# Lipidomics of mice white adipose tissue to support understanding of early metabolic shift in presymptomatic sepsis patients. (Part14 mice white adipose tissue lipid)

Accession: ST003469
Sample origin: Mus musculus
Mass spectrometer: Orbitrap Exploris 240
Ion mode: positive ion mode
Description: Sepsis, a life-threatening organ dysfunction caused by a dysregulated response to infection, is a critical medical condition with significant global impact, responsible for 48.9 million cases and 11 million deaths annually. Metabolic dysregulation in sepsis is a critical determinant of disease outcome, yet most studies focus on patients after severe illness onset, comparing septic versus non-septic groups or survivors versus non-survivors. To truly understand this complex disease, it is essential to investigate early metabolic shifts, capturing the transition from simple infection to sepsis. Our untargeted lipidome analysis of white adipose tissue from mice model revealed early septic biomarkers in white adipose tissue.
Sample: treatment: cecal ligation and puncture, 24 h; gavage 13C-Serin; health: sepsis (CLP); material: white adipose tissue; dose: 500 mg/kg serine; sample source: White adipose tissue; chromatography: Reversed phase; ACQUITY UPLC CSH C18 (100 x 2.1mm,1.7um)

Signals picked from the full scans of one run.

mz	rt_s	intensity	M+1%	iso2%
766.612	699	9.5e5	47	-
697.481	700	5.5e6	47	16
718.600	700	3.4e6	49	-
627.439	701	8.2e5	-	-
620.525	701	6.0e6	45	11
704.583	701	5.8e6	48	22
800.616	701	2.7e6	49	15
662.572	701	1.6e6	48	-
571.509	701	8.4e5	41	12
673.481	701	7.8e5	47	-
663.454	702	4.8e6	45	11
625.481	702	2.4e6	40	10
668.525	702	2.2e6	49	-
794.569	702	2.0e6	54	-
724.525	702	1.8e6	42	-
641.454	702	1.5e6	35	14
722.528	702	8.5e5	57	-
648.557	703	2.7e6	42	-
708.512	703	1.7e6	43	13
660.557	703	1.5e6	46	-
638.485	703	9.0e5	28	-
653.455	704	1.2e6	40	14
637.481	705	2.1e6	-	-
770.569	706	4.3e6	53	17
732.554	706	1.3e6	55	-
1044.204	706	9.0e5	96	89
750.661	709	1.1e6	44	-
684.556	709	7.1e5	-	-
656.525	709	3.0e6	44	-
694.598	711	2.7e6	48	-
699.553	711	1.0e6	-	-
586.521	712	7.7e5	47	-
395.388	713	8.5e5	29	-
700.552	714	4.1e6	46	-
705.507	714	1.0e6	-	-
575.504	716	1.1e6	44	-
618.510	717	5.5e6	43	-
632.525	717	4.9e6	44	-
862.632	718	8.8e5	-	-
403.284	718	7.3e5	28	-
759.638	718	3.4e6	52	18
785.653	718	2.5e6	-	-
773.624	718	8.2e5	-	-
623.465	719	1.5e6	-	-
639.439	719	1.1e6	-	-
728.558	721	4.5e6	46	-
786.657	721	1.4e6	-	-
772.621	722	1.6e6	-	-
985.237	723	1.8e6	91	56
778.574	723	1.5e6	53	-
650.572	724	5.8e6	42	11
630.458	724	2.8e6	-	-
582.510	724	2.0e6	-	-
490.434	724	1.2e6	-	-
587.465	724	1.1e6	-	-
782.568	724	1.0e6	47	-
379.284	724	1.0e6	27	-
1203.971	725	7.1e5	94	41
614.484	726	6.6e6	23	4
353.305	726	4.3e6	26	-
489.430	726	3.3e6	-	-
984.237	726	1.8e6	-	-
591.499	726	9.2e5	50	-
583.513	726	8.1e5	-	-
631.457	726	9.8e5	30	-
634.539	727	1.3e6	49	-
495.477	730	1.2e6	39	-
692.583	732	5.2e6	-	-
1044.204	733	8.4e5	102	96
697.538	734	2.5e6	52	-
693.586	734	2.6e6	-	-
748.645	735	3.3e6	52	-
713.511	735	8.0e5	-	-
734.632	735	7.3e5	-	-
720.615	736	1.5e6	53	-
740.266	736	1.1e6	64	48
722.629	743	2.6e6	50	14
666.566	743	1.5e6	-	-
638.535	745	4.6e6	-	-
744.616	745	4.2e6	48	-
750.661	745	3.8e6	52	14
699.553	745	3.2e6	47	16
715.527	745	1.2e6	49	-
743.589	745	8.1e5	-	-
736.647	745	1.0e6	61	-
798.636	745	9.1e5	47	-
644.494	745	8.4e5	-	-
680.583	745	7.7e5	-	-
725.500	747	1.4e6	30	-
202.078	747	2.8e6	-	-
643.491	747	1.9e6	-	-
639.539	747	1.9e6	25	-
659.465	747	1.4e6	33	-
789.716	749	7.4e5	-	-
728.557	749	1.9e6	45	-
616.530	749	7.3e5	-	-
792.628	750	1.4e6	-	-
826.573	751	1.8e6	53	24
634.541	751	2.4e6	48	-
815.667	751	2.3e6	59	28
754.575	751	1.0e6	-	-
921.331	751	8.2e5	78	59
785.653	753	1.3e6	60	16
872.569	753	9.4e5	62	-
920.329	753	8.8e5	-	-
789.545	753	7.8e5	-	-
908.239	759	2.3e6	86	76
649.481	760	7.4e5	51	-
698.573	760	6.1e6	47	12
683.542	761	9.8e5	-	-
670.541	762	9.2e5	46	-
1012.268	762	7.9e5	96	99
644.525	763	2.3e6	-	-
427.284	764	5.3e6	32	6
712.587	764	1.8e6	43	-
1040.300	765	1.8e6	95	94
645.529	765	1.1e6	-	-
984.237	766	3.9e6	93	-
987.235	766	2.1e6	56	24
716.557	767	8.7e5	46	-
690.567	770	1.7e6	49	-
615.439	770	2.9e6	40	13
639.497	770	1.3e6	-	-
634.541	771	3.1e6	46	-
660.556	771	2.2e6	47	-
365.269	771	9.1e5	25	-
599.465	772	5.2e6	42	10
665.512	772	7.5e5	54	-
622.541	772	2.4e6	43	-
831.695	772	1.0e6	51	-
864.648	773	1.4e6	63	20
606.510	774	8.2e5	46	-
838.632	774	2.0e6	54	-
566.551	774	1.1e6	39	-
540.535	775	7.9e5	37	-
1012.268	782	7.2e5	100	85
986.236	783	3.4e6	-	-
1042.298	783	9.4e5	-	-
638.608	784	1.0e6	54	-
1040.299	784	1.0e6	-	-
623.501	784	8.8e5	46	-
649.481	784	7.5e5	47	-
703.470	784	3.2e6	52	-
610.576	784	1.0e6	-	-
710.571	785	2.8e6	50	-
618.546	785	1.5e6	49	-
687.496	786	6.0e6	47	15
644.525	786	2.5e6	41	-
601.519	786	1.5e6	48	-
724.588	786	1.4e6	33	-
577.483	786	9.9e5	35	-
599.465	786	6.6e6	42	-
639.497	786	5.1e6	43	-
615.496	786	4.0e6	40	-
615.439	786	3.5e6	33	10
664.624	786	1.3e6	40	-
337.237	786	1.3e6	18	-
631.470	786	1.3e6	51	19
617.514	786	1.1e6	38	-
582.546	786	1.0e6	35	-
690.603	787	4.9e6	47	-
774.661	787	3.0e6	49	-
655.469	787	1.8e6	38	-
723.556	787	1.4e6	40	-
203.179	787	1.4e6	-	-
521.493	787	1.2e6	-	-
760.647	787	8.2e5	-	-
718.598	788	6.0e6	52	-
706.598	788	4.9e6	53	-
662.608	788	1.1e6	-	-
570.509	788	1.1e6	39	-
774.253	788	6.3e6	76	58
746.630	788	5.0e6	60	-
685.481	788	4.0e6	39	-
667.177	788	2.4e6	-	-
757.227	788	1.8e6	-	-
668.177	788	1.7e6	-	-
758.227	788	1.5e6	77	42
669.175	788	1.4e6	-	-
427.284	788	1.4e6	29	-
662.572	789	6.1e6	41	-
695.523	789	5.0e6	48	12
676.588	789	4.3e6	-	-
540.535	789	2.8e6	42	-
517.459	789	2.6e6	41	-
554.551	789	2.5e6	40	-
732.615	789	2.4e6	62	-
711.496	789	2.2e6	45	-
638.535	789	8.8e5	-	-
824.652	789	8.6e5	63	-
738.624	789	7.3e5	-	-
648.556	790	5.5e6	46	-
776.675	790	2.5e6	66	-
778.575	790	1.4e6	-	-
722.529	790	1.0e6	-	-
708.514	790	8.3e5	-	-
784.645	790	1.6e6	40	-
725.569	790	1.5e6	57	-
238.253	790	1.0e6	-	-
761.652	790	9.8e5	-	-
